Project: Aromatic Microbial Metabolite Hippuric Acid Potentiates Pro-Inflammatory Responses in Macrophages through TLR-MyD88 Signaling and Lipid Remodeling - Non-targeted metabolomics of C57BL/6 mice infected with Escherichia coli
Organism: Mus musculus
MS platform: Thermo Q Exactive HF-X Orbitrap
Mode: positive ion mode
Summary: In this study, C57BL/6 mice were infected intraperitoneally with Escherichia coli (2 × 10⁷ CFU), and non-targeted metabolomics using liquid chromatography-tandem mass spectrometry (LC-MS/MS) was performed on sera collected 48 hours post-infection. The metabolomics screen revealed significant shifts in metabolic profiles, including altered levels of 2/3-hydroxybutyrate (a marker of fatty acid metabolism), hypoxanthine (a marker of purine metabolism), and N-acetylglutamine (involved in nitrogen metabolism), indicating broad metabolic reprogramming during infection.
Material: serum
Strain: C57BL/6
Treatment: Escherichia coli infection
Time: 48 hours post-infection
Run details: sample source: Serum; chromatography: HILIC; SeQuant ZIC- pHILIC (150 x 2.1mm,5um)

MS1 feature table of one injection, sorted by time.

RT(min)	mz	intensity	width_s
9.25	184.074	4.1e6	3
9.25	122.081	3.8e6	6
9.25	162.076	3.4e6	3
9.25	157.061	3.3e6	9
9.25	130.054	2.9e6	12
9.25	201.040	1.7e6	9
9.25	124.097	1.1e6	40
9.25	174.088	7.5e5	16
9.25	102.128	6.4e5	106
9.25	123.008	5.8e5	9
9.25	95.061	5.6e5	80
9.25	256.093	5.3e5	8
9.25	88.058	4.3e5	8
9.25	367.150	2.9e5	7
9.27	278.081	2.5e6	10
9.27	249.109	2.5e6	10
9.27	212.089	9.2e5	7
9.27	147.084	8.1e5	6
9.27	177.124	7.6e5	18
9.27	177.062	6.4e5	9
9.27	218.066	6.4e5	9
9.27	130.058	5.5e5	3
9.27	87.044	5.2e5	7
9.27	156.139	4.1e5	10
9.27	166.144	3.1e5	92
9.29	86.060	1.5e6	55
9.29	155.043	6.9e5	7
9.29	87.056	5.6e5	12
9.29	130.064	3.2e5	9
9.31	163.080	3.1e6	3
9.31	205.053	8.8e5	8
9.31	163.072	7.1e5	8
9.31	419.316	6.1e5	209
9.31	306.130	4.8e5	9
9.31	266.056	4.1e5	7
9.31	278.124	3.6e5	7
9.31	72.045	3.1e5	5
9.32	122.081	5.7e6	5
9.32	59.061	4.2e6	33
9.32	245.114	1.7e6	9
